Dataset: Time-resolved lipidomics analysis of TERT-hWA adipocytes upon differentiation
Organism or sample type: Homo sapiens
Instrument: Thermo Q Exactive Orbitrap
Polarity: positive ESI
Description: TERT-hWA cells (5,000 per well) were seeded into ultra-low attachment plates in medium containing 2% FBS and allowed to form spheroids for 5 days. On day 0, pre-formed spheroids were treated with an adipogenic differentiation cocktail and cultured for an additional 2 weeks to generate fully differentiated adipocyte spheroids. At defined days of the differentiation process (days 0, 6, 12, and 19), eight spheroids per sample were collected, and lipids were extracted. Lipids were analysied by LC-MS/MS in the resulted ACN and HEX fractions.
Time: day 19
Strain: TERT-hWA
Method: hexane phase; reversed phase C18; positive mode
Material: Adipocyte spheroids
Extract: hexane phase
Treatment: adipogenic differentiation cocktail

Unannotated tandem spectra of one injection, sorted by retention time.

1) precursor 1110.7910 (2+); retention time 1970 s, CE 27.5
strong (>30%): 226.9518 362.9267 430.9146
medium (5-30%): 158.9644 294.9394 498.9017 566.8900 634.8781
weak (<5%): 228.6789 430.9451 702.8654 709.1014 770.8502 838.8395

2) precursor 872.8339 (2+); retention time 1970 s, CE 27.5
strong (>30%): 158.9644 226.9517 362.9263 430.9141
medium (5-30%): 294.9394 498.9027 566.8925 634.8769
weak (<5%): 229.0753 229.0854 255.1906 273.0787 334.9129 499.9046 639.1860 1147.6414 1183.0901 1581.6060

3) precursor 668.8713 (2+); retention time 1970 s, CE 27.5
strong (>30%): 97.0060 226.9518 362.9276
medium (5-30%): 97.0094 158.9642 201.9733 208.0660 228.6287 228.6385 281.2803 294.9391 430.9130 464.9184 502.9235 615.5075 732.8461 762.1639 834.2609

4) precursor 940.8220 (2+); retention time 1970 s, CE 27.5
strong (>30%): 158.9642 226.9518 362.9267 430.9150
medium (5-30%): 176.3951 242.9258 291.3286 294.9397 352.8972 403.6438 498.9023 564.7665 566.8901 634.8772 702.8656 722.2686 1010.6654 1514.9385

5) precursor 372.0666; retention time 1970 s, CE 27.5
strong (>30%): 65.8941 65.8960 97.0084
medium (5-30%): 84.8644 90.9773 98.9847 103.0396 147.0653 244.8677 279.7968 318.9916 327.0769 342.0763

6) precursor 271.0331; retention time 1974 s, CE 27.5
strong (>30%): 97.0076 135.0031
medium (5-30%): 51.0308 57.0707 59.9263 159.0210 267.0143

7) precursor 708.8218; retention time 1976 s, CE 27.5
strong (>30%): 97.0080 232.9083 300.8956 368.8836
medium (5-30%): 50.0393 81.8801 90.9774 125.1611 164.9208 169.0941 173.0291 187.0560 383.3065 433.7813 436.8699 452.8563 544.9515 671.7120

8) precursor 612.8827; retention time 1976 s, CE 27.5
strong (>30%): 65.9950 65.9970 90.9773 97.0088 158.9643 226.9517 272.9442
medium (5-30%): 53.9528 64.9922 97.0053 110.9428 115.8579 123.9574 138.0679 185.0607 245.0941 392.3896 465.6942

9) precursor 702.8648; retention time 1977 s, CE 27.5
strong (>30%): 226.9517
medium (5-30%): 90.9771 97.0079 158.9645 362.8656 362.9260
weak (<5%): 102.9335 198.1779 228.8083 294.8780 294.9403 394.7651 430.8539 456.0063

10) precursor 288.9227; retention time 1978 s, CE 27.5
strong (>30%): 90.9772
medium (5-30%): 220.9347
weak (<5%): 97.0063

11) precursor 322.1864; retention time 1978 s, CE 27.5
strong (>30%): 66.0614
medium (5-30%): 71.9645 97.0060 184.9533 187.0971

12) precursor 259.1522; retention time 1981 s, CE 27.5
strong (>30%): 259.1520
medium (5-30%): 97.0080 129.0549 154.9694 235.9140
weak (<5%): 97.0050 129.0185 138.1208 156.1381 184.9236 203.0672

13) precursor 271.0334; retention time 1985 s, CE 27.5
strong (>30%): 97.0078 135.0031
medium (5-30%): 56.9740 57.0707 88.9563 91.0477 100.9756 124.8768 156.9333 164.9209 228.9245

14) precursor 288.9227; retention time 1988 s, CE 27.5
strong (>30%): 90.9773
medium (5-30%): 220.9348

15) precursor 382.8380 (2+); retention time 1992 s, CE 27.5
strong (>30%): 65.9070 164.9208
medium (5-30%): 60.0411 64.0550 97.0059 97.0091 142.9391 147.9323 234.0828 239.6172 284.8703 322.2872 349.9370 356.1848 486.5998 638.6604 664.7162
weak (<5%): 77.4219

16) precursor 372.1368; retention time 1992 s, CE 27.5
strong (>30%): 90.9771 97.0053 97.0080 98.9847 174.9927 199.9439 275.2565

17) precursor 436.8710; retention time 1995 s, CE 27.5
strong (>30%): 66.0910 164.9208 232.9082 368.8230
medium (5-30%): 66.0930 90.9773 95.0156 97.0059 97.0094 220.9347 226.8863 228.0651 242.0916 300.8353 300.8958 318.8455 360.8918
weak (<5%): 244.0544

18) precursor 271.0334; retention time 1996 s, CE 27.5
strong (>30%): 97.0076 135.0031 159.0207 228.9250

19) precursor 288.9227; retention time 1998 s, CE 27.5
strong (>30%): 90.9773
medium (5-30%): 220.9349

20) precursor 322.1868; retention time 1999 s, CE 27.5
strong (>30%): 59.9776 61.0620 82.1072 97.0070 160.1125 164.9210 180.8947 187.0973 224.9395 266.1191 298.1506 300.8881 314.9766

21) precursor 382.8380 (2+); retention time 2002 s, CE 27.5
strong (>30%): 66.0038 164.9207
medium (5-30%): 66.0058 97.0073 142.9390 255.8630 284.8699 488.4214
weak (<5%): 54.1658 58.6526 103.1678 111.3971 130.4556 140.6834 273.8052 578.5054 632.4842 703.9559

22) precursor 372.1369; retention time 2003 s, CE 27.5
strong (>30%): 65.9059 97.0075
medium (5-30%): 65.9078 90.9772 98.9846 103.0390 174.9921 194.1320

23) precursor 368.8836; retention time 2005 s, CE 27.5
strong (>30%): 164.9208 232.9082 300.8354 318.8458 360.8930
medium (5-30%): 85.0017 85.0642 90.9773 97.0075 130.9759 269.7432 271.9644 287.2111 327.0783 341.8600

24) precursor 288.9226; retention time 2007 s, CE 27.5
strong (>30%): 90.9773
medium (5-30%): 220.9346
weak (<5%): 97.0064

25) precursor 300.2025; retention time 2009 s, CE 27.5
strong (>30%): 89.0603 97.0078 133.0861 164.9208 283.2634
medium (5-30%): 52.0425 64.0967 96.1144 120.9086 180.8949 234.9621 240.3012

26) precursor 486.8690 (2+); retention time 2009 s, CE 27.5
strong (>30%): 90.9772 97.0060 97.0091 220.9348 288.9226 350.8914 757.6474
medium (5-30%): 68.2023 113.4803 176.7497 192.3280 228.3373 278.2386 410.9500 461.0111 473.5006 836.9216 905.1766

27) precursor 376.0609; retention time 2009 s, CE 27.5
strong (>30%): 57.9716 59.0305 74.0025 97.0057 97.0084 106.8484 164.9205 176.9902 192.1798 231.9214 291.8570 315.1006 320.8021 368.2323

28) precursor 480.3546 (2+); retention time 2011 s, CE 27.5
strong (>30%): 78.0980 86.6070 90.9771 97.0079 102.1579 141.8762 157.2929 164.9207 247.2808 282.9051 308.4762 317.3390 350.6295 354.8461 359.6938 428.4177 507.9438 571.6024

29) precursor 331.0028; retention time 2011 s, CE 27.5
strong (>30%): 97.0079 98.9847 302.8681
medium (5-30%): 53.0140 63.9750 65.9812 75.0738 80.9486 104.9901 159.0420 247.7344 260.1298 263.7077 263.9698 267.0387 311.1562

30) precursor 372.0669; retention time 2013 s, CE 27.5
strong (>30%): 66.0547 66.0567 174.9926
medium (5-30%): 58.0551 97.0054 97.0086 97.1060 98.9849 186.2256 270.9373 284.2234 327.0788 352.0358

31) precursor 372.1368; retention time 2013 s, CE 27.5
strong (>30%): 65.9450 97.0071
medium (5-30%): 65.9467 68.1007 98.9847 124.9089 128.1517 327.0773 330.1772

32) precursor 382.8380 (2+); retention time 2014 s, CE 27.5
strong (>30%): 66.4101 164.9208 284.8703
medium (5-30%): 66.4118 94.5907 97.0072 518.4629
weak (<5%): 76.1354 76.7900 83.7619 100.5533 133.6252 136.9334 182.1132 208.0983 302.8685 307.4157 757.1987

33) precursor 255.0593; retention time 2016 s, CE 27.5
strong (>30%): 57.0706 97.0057 97.0084 98.9848 107.0864 109.1015 140.0319 195.1382 237.1854 255.0593
medium (5-30%): 134.0504 135.1171 147.0752 249.9905

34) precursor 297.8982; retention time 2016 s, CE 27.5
strong (>30%): 97.0059 120.0152 145.8763 166.9010 230.2125 252.2056 263.7850 263.7982

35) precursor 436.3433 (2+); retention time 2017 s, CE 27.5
strong (>30%): 66.4100 232.9085 368.8227
medium (5-30%): 66.4117 90.9773 93.2874 97.0064 149.0234 164.9208 220.9357 288.9222 300.8953 318.8460 356.7993 360.8922 448.2762 479.7458 586.6990

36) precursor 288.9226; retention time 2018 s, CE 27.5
strong (>30%): 90.9773
medium (5-30%): 66.4002 220.9349
weak (<5%): 97.0082

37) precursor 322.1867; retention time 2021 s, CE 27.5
strong (>30%): 66.0134 66.0154
medium (5-30%): 56.8981 66.9150 97.0087 121.0204 150.0094 187.0972 189.8926 192.1784 202.0260 227.9676 285.9615 303.1616

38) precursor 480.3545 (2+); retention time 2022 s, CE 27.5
strong (>30%): 90.9771 97.0066 282.9057
medium (5-30%): 108.2669 120.3462 125.1637 136.1119 161.7053 205.3842 281.0573 400.3320 429.6414 582.0162 620.5924 630.3097 683.4969 699.3976 708.8897

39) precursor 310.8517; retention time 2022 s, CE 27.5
strong (>30%): 164.9208
medium (5-30%): 74.0771 93.8819 97.0066 97.0096 120.9669 138.9892 147.8997 177.8439 307.9765

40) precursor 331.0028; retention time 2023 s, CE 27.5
strong (>30%): 98.9847
medium (5-30%): 71.0349 75.9797 80.9485 97.0063 111.0283 159.0418 174.7832 176.9893 193.8821 302.8684

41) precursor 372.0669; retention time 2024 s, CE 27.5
strong (>30%): 57.9268 90.9771 97.0063 97.0089 98.9846 128.1593 145.9937 161.9146 174.9919 224.1888 231.9986 244.2186 327.0768

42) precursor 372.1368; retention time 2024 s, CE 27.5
strong (>30%): 88.0602 97.0070 98.9849 242.8279 251.0016 327.0776

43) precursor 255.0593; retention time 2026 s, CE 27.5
strong (>30%): 57.0708 58.0659 81.0706 83.0862 85.0656 95.0862 97.0068 98.9849 109.1018 129.0687 174.8375 195.1385 245.2359 255.0587
medium (5-30%): 58.8885 74.9278 108.0972 128.1519

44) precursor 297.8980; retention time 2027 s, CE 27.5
strong (>30%): 66.4699 66.4719 97.0085
medium (5-30%): 51.4274 62.7626 80.4966 85.1502 86.5536 97.0059 118.4376 119.6775 126.7140 133.7017 176.4347 188.5902 189.4214 208.3635 217.0652

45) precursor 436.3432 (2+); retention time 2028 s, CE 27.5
strong (>30%): 66.4171 232.9081 368.8228
medium (5-30%): 77.8342 97.0056 97.0082 149.0233 164.9208 220.9345 300.8347 318.8454 337.3737 356.7993 360.8932 438.3024 545.1571 565.4169 758.1672

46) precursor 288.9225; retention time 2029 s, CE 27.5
strong (>30%): 90.9773
medium (5-30%): 220.9349
weak (<5%): 97.0075

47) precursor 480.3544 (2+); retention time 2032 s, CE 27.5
strong (>30%): 90.9772 97.0071 101.3784 138.8244 282.9043 318.9276 349.4103 355.8574 484.5409 502.4554 537.6799 561.8464 759.5551 777.0599 855.6274
medium (5-30%): 101.0216 150.5736 364.4299

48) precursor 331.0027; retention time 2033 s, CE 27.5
strong (>30%): 98.9847 159.0420
medium (5-30%): 55.9655 97.0082 153.1747 174.9925 176.9900 180.2220 302.8691 317.0043

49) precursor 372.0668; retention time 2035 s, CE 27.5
strong (>30%): 65.9978 65.9998 97.0076 98.9846 174.9923
medium (5-30%): 84.0254 94.0718 237.8707 240.2489 251.0016 281.0211 369.1797

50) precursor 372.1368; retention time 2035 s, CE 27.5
strong (>30%): 61.0125 73.0292 97.0083 98.9846 127.1504 174.9927 285.1811 288.1819 289.0307 327.0782 366.4376
medium (5-30%): 61.9422

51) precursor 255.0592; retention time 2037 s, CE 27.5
strong (>30%): 53.9337 57.0707 95.0861 97.0065 98.9846 109.1017 135.1170 177.1270 183.2187 195.1384 235.8633 237.1851 245.9562 255.0591
medium (5-30%): 166.9741

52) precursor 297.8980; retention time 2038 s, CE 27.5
strong (>30%): 60.0116 97.0073 119.0149 295.3380
medium (5-30%): 62.9611 63.0652

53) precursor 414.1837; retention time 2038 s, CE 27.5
strong (>30%): 97.0072
medium (5-30%): 52.0611 80.9986 104.0301 116.9632 164.9208 247.2942

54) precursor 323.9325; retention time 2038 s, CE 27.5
strong (>30%): 59.0501 65.9548 70.0482 78.0357 97.0057 97.0089 101.0604 128.1602 149.0238 176.1316 179.9525 209.0810 214.9656 230.2083 267.0428 293.9896 313.7809

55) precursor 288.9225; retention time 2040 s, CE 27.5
strong (>30%): 90.9773
medium (5-30%): 220.9348
weak (<5%): 97.0072

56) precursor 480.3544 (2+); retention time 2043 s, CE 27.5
strong (>30%): 79.7052 90.9772 97.0083 103.4509 105.5948 119.0670 136.7615 150.4309 151.3962 210.1552 220.9343 541.2916 550.8450 578.7018 933.4569

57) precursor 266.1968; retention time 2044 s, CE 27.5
strong (>30%): 59.0500 83.9367 87.0448 97.0064 97.0093 101.0602 115.0758 115.1123 132.9237 159.1172 161.0601 203.1069 220.1333 232.2215 240.9944
medium (5-30%): 156.9109 163.1627 226.8260

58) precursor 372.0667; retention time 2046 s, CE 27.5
strong (>30%): 66.0049
medium (5-30%): 60.0014 60.9776 66.0034 97.0057 97.0087 98.9847 124.1575 161.0311 174.9925 210.9811 282.0984 327.0777 366.7268

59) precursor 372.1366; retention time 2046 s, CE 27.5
strong (>30%): 50.9844 57.9569 97.0073 98.9847 174.9933 222.2004 250.9997 327.0782
medium (5-30%): 59.8902 84.9909

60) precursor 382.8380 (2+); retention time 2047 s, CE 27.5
strong (>30%): 66.4166 164.9208
medium (5-30%): 66.4185 80.9485 90.9774 97.0081 284.8704 422.0400
weak (<5%): 57.9656 97.0054 120.9899 138.9804 149.8171 225.2756 336.3128 421.5989 452.8961 720.1364
